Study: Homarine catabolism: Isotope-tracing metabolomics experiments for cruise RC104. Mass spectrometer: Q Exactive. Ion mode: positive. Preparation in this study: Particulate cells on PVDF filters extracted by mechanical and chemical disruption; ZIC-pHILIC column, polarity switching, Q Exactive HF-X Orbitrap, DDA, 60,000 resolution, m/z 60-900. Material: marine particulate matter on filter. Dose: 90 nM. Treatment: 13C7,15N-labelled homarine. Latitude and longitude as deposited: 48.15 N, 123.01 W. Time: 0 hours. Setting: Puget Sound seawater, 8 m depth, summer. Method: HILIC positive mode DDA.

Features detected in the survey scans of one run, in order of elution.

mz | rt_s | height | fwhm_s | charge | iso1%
355.368 | 561 | 7.9e3 | 37 | - | -
288.934 | 562 | 1.8e4 | 21 | - | -
109.076 | 562 | 1.5e4 | 22 | - | -
144.065 | 562 | 1.2e4 | 31 | - | -
300.937 | 562 | 1.1e4 | 45 | - | -
284.988 | 562 | 1.1e4 | 42 | - | -
74.033 | 562 | 9.2e3 | 11 | - | -
226.180 | 562 | 9.1e3 | 31 | - | -
170.117 | 562 | 8.9e3 | 17 | - | -
141.005 | 562 | 7.0e3 | 35 | - | -
199.038 | 564 | 4.0e4 | 52 | - | -
241.019 | 564 | 3.5e4 | 47 | - | -
285.971 | 564 | 2.9e4 | 52 | - | -
186.042 | 564 | 2.5e4 | 44 | - | -
270.011 | 564 | 1.2e4 | 116 | - | -
352.980 | 564 | 1.1e4 | 48 | - | -
112.076 | 564 | 1.0e4 | 45 | - | -
348.851 | 564 | 8.9e3 | 11 | - | -
352.847 | 564 | 8.2e3 | 14 | - | -
394.006 | 564 | 7.0e3 | 7 | - | -
226.946 | 565 | 2.3e4 | 48 | - | -
286.936 | 565 | 1.4e4 | 48 | - | -
224.036 | 565 | 1.3e4 | 51 | - | -
219.134 | 565 | 7.7e3 | 13 | - | -
133.097 | 565 | 7.5e3 | 36 | - | -
314.000 | 567 | 3.3e4 | 46 | - | -
226.986 | 567 | 1.7e4 | 45 | - | -
330.926 | 567 | 1.6e4 | 42 | - | -
168.050 | 567 | 1.1e4 | 59 | - | -
141.139 | 567 | 8.4e3 | 42 | - | -
243.207 | 567 | 7.1e3 | 29 | - | -
192.123 | 568 | 2.7e4 | 33 | - | -
283.973 | 568 | 2.5e4 | 50 | - | -
238.988 | 568 | 1.2e4 | 17 | - | -
120.972 | 568 | 1.2e4 | 37 | - | -
186.185 | 568 | 8.1e3 | 13 | - | -
157.170 | 568 | 8.0e3 | 20 | - | -
237.987 | 569 | 2.9e4 | 43 | - | -
95.050 | 569 | 2.2e4 | 20 | - | -
196.097 | 569 | 1.9e4 | 17 | - | -
375.879 | 569 | 1.2e4 | 36 | - | -
349.884 | 569 | 1.2e4 | 43 | - | -
438.997 | 569 | 1.0e4 | 23 | - | -
284.936 | 569 | 9.1e3 | 31 | - | -
260.922 | 569 | 7.8e3 | 8 | - | -
109.101 | 569 | 7.7e3 | 11 | - | -
155.010 | 571 | 3.8e4 | 66 | - | -
242.946 | 571 | 3.2e4 | 52 | 1 | 25
98.985 | 571 | 2.4e4 | 78 | - | -
158.015 | 571 | 1.9e4 | 94 | - | -
122.085 | 571 | 1.8e4 | 18 | - | -
184.057 | 571 | 1.8e4 | 76 | - | -
215.089 | 571 | 1.5e4 | 30 | - | -
223.986 | 571 | 1.3e4 | 34 | - | -
259.033 | 571 | 1.2e4 | 43 | - | -
185.957 | 571 | 1.0e4 | 45 | - | -
126.035 | 571 | 1.0e4 | 24 | - | -
267.976 | 571 | 8.6e3 | 29 | - | -
76.076 | 571 | 7.0e3 | 18 | - | -
166.071 | 572 | 4.9e4 | 126 | - | -
197.040 | 572 | 4.5e4 | 50 | - | -
220.093 | 572 | 2.6e4 | 17 | - | -
117.068 | 572 | 2.4e4 | 23 | - | -
157.028 | 572 | 1.9e4 | 90 | - | -
176.128 | 572 | 1.6e4 | 24 | - | -
302.934 | 572 | 1.3e4 | 49 | - | -
260.990 | 572 | 1.2e4 | 10 | - | -
320.109 | 572 | 1.1e4 | 35 | - | -
245.945 | 572 | 1.1e4 | 31 | - | -
240.998 | 572 | 9.9e3 | 27 | - | -
112.100 | 572 | 9.3e3 | 18 | - | -
259.008 | 572 | 8.8e3 | 16 | - | -
202.931 | 572 | 7.0e3 | 23 | - | -
437.996 | 574 | 2.7e4 | 35 | - | -
284.099 | 574 | 2.1e4 | 18 | - | -
172.152 | 574 | 9.6e3 | 36 | - | -
101.985 | 574 | 9.5e3 | 34 | - | -
209.052 | 574 | 8.0e3 | 14 | - | -
113.071 | 574 | 7.9e3 | 20 | - | -
118.035 | 575 | 2.1e4 | 60 | - | -
102.022 | 575 | 2.1e4 | 56 | - | -
261.039 | 575 | 1.6e4 | 35 | - | -
200.042 | 575 | 1.6e4 | 43 | - | -
263.160 | 575 | 1.5e4 | 21 | - | -
414.980 | 575 | 1.4e4 | 43 | - | -
262.139 | 575 | 1.2e4 | 25 | - | -
245.059 | 575 | 1.0e4 | 9 | - | -
279.001 | 575 | 1.0e4 | 14 | - | -
397.971 | 575 | 9.7e3 | 9 | - | -
301.900 | 575 | 9.7e3 | 38 | - | -
314.997 | 577 | 3.7e4 | 98 | - | -
140.004 | 577 | 3.3e4 | 35 | - | -
439.994 | 577 | 1.2e4 | 23 | - | -
185.026 | 577 | 1.1e4 | 42 | - | -
239.985 | 577 | 1.1e4 | 39 | - | -
99.041 | 577 | 8.3e3 | 45 | - | -
158.096 | 577 | 8.2e3 | 16 | - | -
89.060 | 577 | 7.9e3 | 15 | - | -
179.997 | 577 | 7.6e3 | 10 | - | -
116.002 | 578 | 2.0e4 | 71 | - | -
143.055 | 578 | 1.3e4 | 57 | - | -
186.036 | 578 | 1.1e4 | 61 | - | -
131.082 | 578 | 1.0e4 | 40 | - | -
208.169 | 578 | 9.4e3 | 10 | - | -
123.066 | 578 | 9.3e3 | 55 | - | -
204.087 | 578 | 7.5e3 | 10 | - | -
146.092 | 579 | 1.9e4 | 17 | - | -
156.102 | 579 | 1.8e4 | 21 | - | -
167.043 | 579 | 1.1e4 | 72 | - | -
256.165 | 579 | 1.1e4 | 47 | - | -
142.002 | 579 | 9.0e3 | 28 | - | -
120.066 | 579 | 8.5e3 | 20 | - | -
138.973 | 579 | 8.4e3 | 17 | - | -
137.056 | 579 | 8.3e3 | 15 | - | -
536.165 | 579 | 7.5e3 | 13 | - | -
138.027 | 581 | 1.8e4 | 77 | - | -
117.114 | 581 | 1.5e4 | 47 | - | -
140.067 | 581 | 1.4e4 | 102 | - | -
153.090 | 581 | 1.2e4 | 11 | - | -
142.048 | 581 | 1.2e4 | 82 | - | -
122.688 | 581 | 1.2e4 | 44 | - | -
301.939 | 581 | 1.2e4 | 8 | - | -
166.073 | 581 | 9.8e3 | 33 | - | -
123.394 | 581 | 9.5e3 | 29 | - | -
501.913 | 581 | 9.1e3 | 43 | - | -
396.394 | 581 | 8.8e3 | 21 | - | -
111.020 | 581 | 8.1e3 | 11 | - | -
303.936 | 582 | 1.6e4 | 14 | - | -
244.912 | 582 | 1.1e4 | 17 | - | -
244.984 | 582 | 9.7e3 | 23 | - | -
98.995 | 582 | 8.8e3 | 50 | - | -
242.914 | 582 | 8.0e3 | 13 | - | -
242.020 | 584 | 2.8e4 | 31 | - | -
140.021 | 584 | 2.7e4 | 117 | - | -
143.068 | 584 | 2.5e4 | 17 | - | -
179.054 | 584 | 1.4e4 | 117 | - | -
139.972 | 584 | 1.1e4 | 18 | - | -
128.071 | 584 | 9.3e3 | 18 | - | -
202.991 | 584 | 9.1e3 | 15 | - | -
436.342 | 584 | 9.0e3 | 16 | - | -
83.015 | 585 | 3.4e4 | 104 | - | -
246.097 | 585 | 2.9e4 | 34 | - | -
256.987 | 585 | 1.8e4 | 16 | - | -
186.112 | 585 | 1.7e4 | 22 | - | -
180.999 | 585 | 1.1e4 | 20 | - | -
86.097 | 585 | 1.0e4 | 64 | - | -
217.007 | 585 | 9.6e3 | 9 | - | -
179.111 | 585 | 7.6e3 | 11 | - | -
303.155 | 586 | 4.8e4 | 15 | - | -
170.048 | 586 | 3.8e4 | 34 | - | -
125.020 | 586 | 3.4e4 | 99 | - | -
239.957 | 586 | 3.1e4 | 31 | - | -
252.144 | 586 | 1.4e4 | 65 | - | -
313.143 | 586 | 1.1e4 | 59 | - | -
241.024 | 586 | 1.0e4 | 18 | - | -
106.038 | 586 | 7.0e3 | 7 | - | -
101.025 | 588 | 1.8e4 | 73 | - | -
215.088 | 588 | 1.7e4 | 22 | - | -
241.954 | 588 | 1.3e4 | 28 | - | -
213.094 | 588 | 1.3e4 | 16 | - | -
164.092 | 589 | 2.1e4 | 59 | - | -
333.879 | 589 | 1.7e4 | 28 | - | -
214.974 | 589 | 1.6e4 | 28 | - | -
91.055 | 589 | 1.5e4 | 60 | - | -
140.011 | 589 | 1.2e4 | 62 | - | -
117.991 | 589 | 9.6e3 | 10 | - | -
88.113 | 589 | 8.1e3 | 39 | - | -
115.059 | 591 | 2.2e4 | 31 | - | -
258.985 | 591 | 1.0e4 | 13 | - | -
338.834 | 591 | 9.2e3 | 15 | - | -
470.370 | 591 | 7.9e3 | 9 | - | -
237.959 | 592 | 2.6e4 | 31 | - | -
286.976 | 592 | 2.0e4 | 18 | - | -
74.531 | 592 | 1.2e4 | 95 | - | -
263.910 | 592 | 1.2e4 | 16 | - | -
196.933 | 592 | 1.1e4 | 21 | - | -
188.092 | 592 | 9.3e3 | 35 | - | -
335.876 | 593 | 1.6e4 | 25 | - | -
251.933 | 593 | 1.1e4 | 17 | - | -
135.102 | 593 | 1.1e4 | 58 | - | -
114.105 | 593 | 7.9e3 | 9 | - | -
218.150 | 594 | 1.8e4 | 20 | - | -
132.074 | 594 | 1.7e4 | 17 | - | -
203.043 | 594 | 1.6e4 | 25 | - | -
86.080 | 594 | 1.5e4 | 21 | - | -
288.973 | 594 | 1.3e4 | 19 | - | -
198.930 | 594 | 1.1e4 | 28 | - | -
286.212 | 594 | 7.8e3 | 16 | - | -
136.075 | 596 | 2.2e4 | 21 | - | -
74.061 | 596 | 1.8e4 | 31 | - | -
80.948 | 596 | 1.2e4 | 17 | - | -
205.040 | 596 | 1.2e4 | 11 | - | -
112.100 | 596 | 9.7e3 | 8 | - | -
262.950 | 596 | 9.2e3 | 21 | - | -
95.049 | 597 | 3.0e4 | 17 | - | -
151.042 | 597 | 2.2e4 | 18 | - | -
245.186 | 597 | 2.1e4 | 23 | - | -
206.084 | 597 | 1.5e4 | 12 | - | -
156.149 | 597 | 1.5e4 | 21 | - | -
159.030 | 597 | 1.0e4 | 63 | - | -
